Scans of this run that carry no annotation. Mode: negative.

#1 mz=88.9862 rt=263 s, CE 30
strong (>30%): 88.9862 60.9913
medium (5-30%): 71.0121
weak (<5%): 87.0068 59.0121

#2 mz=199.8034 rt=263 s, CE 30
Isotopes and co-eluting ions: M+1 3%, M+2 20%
strong (>30%): 199.8034 164.8344 162.8373
medium (5-30%): 110.9681
weak (<5%): 143.9079 124.8894 103.9182 88.9860

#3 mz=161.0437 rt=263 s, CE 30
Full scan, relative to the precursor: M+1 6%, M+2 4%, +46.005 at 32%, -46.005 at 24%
strong (>30%): 161.0439 99.0433 57.0329
medium (5-30%): 131.0333 125.8715 101.0225 85.0276 73.0277 71.0120 59.0121

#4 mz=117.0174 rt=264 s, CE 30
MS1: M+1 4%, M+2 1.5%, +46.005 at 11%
strong (>30%): 73.0277
medium (5-30%): 117.0175 99.9239 99.0069 74.0229 72.0073 59.0121
weak (<5%): 74.0309 71.0484

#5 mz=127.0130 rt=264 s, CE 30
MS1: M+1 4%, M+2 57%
strong (>30%): 127.0130
medium (5-30%): 84.0433 82.0279
weak (<5%): 99.0068 73.9911

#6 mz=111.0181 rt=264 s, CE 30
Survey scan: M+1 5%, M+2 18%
strong (>30%): 111.0181
weak (<5%): 83.0116 68.0122 67.0170

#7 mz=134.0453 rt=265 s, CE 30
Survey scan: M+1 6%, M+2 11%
strong (>30%): 134.0453
medium (5-30%): 107.0344 92.0235
weak (<5%): 65.0126

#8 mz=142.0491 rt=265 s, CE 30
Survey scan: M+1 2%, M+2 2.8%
strong (>30%): 142.0491
medium (5-30%): 123.8980 99.0433
weak (<5%): 98.0592 75.0071

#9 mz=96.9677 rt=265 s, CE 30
strong (>30%): 78.9572
medium (5-30%): 96.9678

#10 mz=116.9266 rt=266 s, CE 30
strong (>30%): 116.9266 73.0277
medium (5-30%): 99.9239 99.0069 74.0229 72.0072
weak (<5%): 100.9239 74.0310 71.0481 59.0119

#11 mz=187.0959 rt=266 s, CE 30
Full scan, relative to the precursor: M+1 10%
strong (>30%): 187.0958 159.8770 141.8663 125.0953
medium (5-30%): 157.8612 125.8713 99.9239 78.9573 61.9866 59.0119

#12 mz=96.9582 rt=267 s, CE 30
strong (>30%): 96.9582 78.9572

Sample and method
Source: Homo sapiens
Preparation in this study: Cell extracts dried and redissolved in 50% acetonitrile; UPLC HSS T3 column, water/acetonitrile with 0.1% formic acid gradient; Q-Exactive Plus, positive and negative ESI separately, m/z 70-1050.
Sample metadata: material: colorectal cancer cells; treatment: nicotinamide 10 mM for 6 h, then pyruvate deprivation; strain: RKO; method: negative mode, HSS T3 reversed phase; time: 72 h pyruvate deprivation; genotype: wild type (negative control shRNA)
Data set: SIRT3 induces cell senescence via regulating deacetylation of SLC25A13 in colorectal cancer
